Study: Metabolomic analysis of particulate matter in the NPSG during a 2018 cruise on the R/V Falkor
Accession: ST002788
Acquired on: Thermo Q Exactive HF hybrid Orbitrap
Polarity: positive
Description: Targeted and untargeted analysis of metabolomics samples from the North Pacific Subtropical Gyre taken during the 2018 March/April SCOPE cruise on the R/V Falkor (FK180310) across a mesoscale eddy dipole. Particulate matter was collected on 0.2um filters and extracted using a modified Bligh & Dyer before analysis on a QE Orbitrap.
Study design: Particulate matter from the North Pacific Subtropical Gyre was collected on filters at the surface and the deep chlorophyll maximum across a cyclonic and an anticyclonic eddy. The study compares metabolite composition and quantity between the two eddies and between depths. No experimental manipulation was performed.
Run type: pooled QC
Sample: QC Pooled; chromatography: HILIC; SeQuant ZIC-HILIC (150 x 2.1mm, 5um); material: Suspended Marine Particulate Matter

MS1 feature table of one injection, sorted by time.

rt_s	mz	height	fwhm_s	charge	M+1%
1127	244.155	2.7e4	17	-	-
1128	83.039	3.2e4	8	-	-
1129	83.018	5.0e4	188	-	-
1129	178.963	2.8e4	10	-	-
1129	138.103	2.7e4	6	-	-
1130	190.957	9.4e4	140	-	-
1130	73.077	3.3e4	186	-	-
1130	290.269	3.1e4	383	-	-
1130	329.965	2.9e4	58	-	-
1130	177.128	2.6e4	26	-	-
1132	151.123	2.9e4	11	-	-
1132	502.915	2.8e4	89	-	-
1133	176.026	6.6e4	213	-	-
1133	143.055	6.2e4	437	-	-
1133	140.082	4.8e4	46	-	-
1133	133.101	2.6e4	25	-	-
1134	192.954	3.0e4	123	-	-
1134	267.159	2.9e4	111	-	-
1135	121.966	1.5e5	260	-	-
1135	114.956	8.7e4	182	-	-
1135	123.965	6.8e4	251	-	-
1136	241.107	3.0e4	40	-	-
1137	171.959	4.4e4	203	-	-
1137	232.119	3.4e4	178	-	-
1137	397.972	3.1e4	110	-	-
1137	499.952	2.7e4	28	-	-
1138	156.983	5.8e4	276	-	-
1141	141.005	6.9e4	376	-	-
1141	151.148	2.6e4	28	-	-
1143	165.064	6.1e4	11	-	-
1143	101.028	5.9e4	291	-	-
1144	173.081	3.3e4	253	-	-
1144	98.097	2.9e4	26	-	-
1144	196.961	2.8e4	27	-	-
1145	157.980	6.8e4	322	-	-
1145	218.003	3.0e4	60	-	-
1145	220.920	2.7e4	22	-	-
1145	364.233	2.7e4	65	-	-
1146	269.138	2.6e4	13	-	-
1147	159.016	1.0e5	346	-	-
1149	500.949	2.6e4	49	-	-
1150	108.081	2.6e4	61	-	-
1152	132.966	7.9e4	121	-	-
1152	214.971	5.0e4	133	-	-
1152	136.087	3.0e4	108	-	-
1152	307.957	2.7e4	14	-	-
1152	100.040	2.6e4	73	-	-
1153	149.082	3.0e4	26	-	-
1153	503.912	3.0e4	63	-	-
1153	183.138	2.7e4	37	-	-
1155	83.039	2.7e4	26	-	-
1157	112.087	3.7e4	22	-	-
1157	396.037	2.6e4	6	-	-
1158	356.280	2.9e4	43	-	-
1158	244.155	2.6e4	51	-	-
1161	140.021	1.0e5	428	-	-
1161	523.896	2.9e4	88	-	-
1161	137.056	2.8e4	124	-	-
1163	130.933	4.7e4	233	-	-
1163	297.049	3.3e4	211	-	-
1163	127.112	2.7e4	60	-	-
1164	179.054	2.9e4	5	-	-
1168	95.050	5.3e4	13	-	-
1168	336.326	2.7e4	55	-	-
1169	160.013	1.1e5	367	-	-
1177	60.065	4.9e4	93	-	-
1178	143.107	2.6e4	14	-	-
1179	120.033	6.3e4	259	-	-
1179	140.082	4.7e4	16	-	-
1179	145.935	3.5e4	370	-	-
1179	108.056	2.6e4	56	-	-
1180	112.087	3.9e4	31	-	-
1180	140.067	3.4e4	153	-	-
1180	151.148	3.0e4	45	-	-
1180	98.097	2.6e4	23	-	-
1181	143.030	1.5e5	217	1	14
1181	173.993	9.5e4	300	-	-
1182	95.050	5.5e4	34	-	-
1184	112.062	2.9e4	32	-	-
1186	157.029	8.2e4	391	-	-
1186	114.055	2.6e4	76	-	-
1188	133.101	2.9e4	112	-	-
1189	140.082	4.3e4	16	-	-
1189	128.071	3.5e4	110	-	-
1189	269.139	2.6e4	22	-	-
1190	240.998	7.5e4	314	-	-
1191	213.112	4.2e4	91	-	-
1193	112.087	3.3e4	8	-	-
1194	523.896	3.2e4	56	-	-
1196	119.036	4.9e4	200	-	-
1197	101.985	6.0e4	305	-	-
1197	240.986	3.2e4	145	-	-
1198	301.165	2.6e4	14	-	-
1198	102.067	2.6e4	97	-	-
1205	142.048	3.4e4	56	-	-
1205	112.087	3.3e4	16	-	-
1205	115.557	2.9e4	8	-	-
1206	149.082	2.8e4	44	-	-
1207	114.067	2.6e4	33	-	-
1207	143.070	2.6e4	59	-	-
